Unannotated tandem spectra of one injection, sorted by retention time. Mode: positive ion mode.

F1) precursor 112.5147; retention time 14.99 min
(78.997;16);
(79.994;13);
(82.995;6);
(83.997;10);
(84.014;8);
(87.004;68);
(88.003;61);
(88.952;8);
(89.002;23);
(90.946;100);
(91.000;9);
(91.947;8);
(93.018;23);
(96.008;23);
(97.009;55);
(97.968;8);
(98.004;18);
(98.939;8);
(99.012;63);
(99.945;13);
(100.014;12);
(100.944;47);
(106.015;61);
(107.013;24);
(110.018;7)

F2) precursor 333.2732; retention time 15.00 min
(93.067;19);
(98.966;18);
(146.978;18);
(151.948;21);
(165.893;22);
(166.009;24);
(208.911;28);
(222.902;22);
(225.078;18);
(226.896;18);
(233.894;21);
(236.049;18);
(238.067;47);
(240.912;22);
(251.002;19);
(251.101;22);
(253.214;18);
(255.059;34);
(264.906;34);
(265.096;23);
(266.899;20);
(280.909;23);
(292.908;41);
(301.098;27);
(309.879;19);
(309.908;26);
(325.879;18);
(331.262;100)

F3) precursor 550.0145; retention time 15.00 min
(74.931;7);
(115.958;29);
(133.968;10);
(321.208;4);
(331.156;4);
(331.972;4);
(335.168;5);
(341.928;5);
(365.405;5);
(418.946;5);
(431.500;4);
(470.872;5);
(510.840;4);
(522.129;5);
(525.997;8);
(526.504;22);
(526.992;100);
(527.493;24);
(527.980;11);
(527.999;12);
(530.689;4);
(537.000;7);
(537.502;9);
(538.501;87);
(539.004;15);
(539.511;10);
(539.997;6);
(540.498;11)

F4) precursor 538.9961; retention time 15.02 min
(83.084;14);
(255.129;14);
(326.823;16);
(333.196;15);
(335.160;26);
(368.669;15);
(397.291;13);
(402.171;15);
(418.012;14);
(426.910;13);
(431.125;16);
(452.069;15);
(474.112;16);
(475.109;40);
(484.654;16);
(488.055;19);
(498.491;27);
(501.011;15);
(503.529;13);
(506.022;15);
(507.498;26);
(510.001;100);
(510.141;19);
(510.494;14);
(519.005;77);
(520.695;13);
(534.945;14);
(536.069;14)

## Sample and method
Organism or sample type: Mus musculus
Mass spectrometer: maXis
Preparation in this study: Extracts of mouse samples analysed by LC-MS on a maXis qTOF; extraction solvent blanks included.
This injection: genotype: Iga knockout; model: MUP-uPA
Dataset: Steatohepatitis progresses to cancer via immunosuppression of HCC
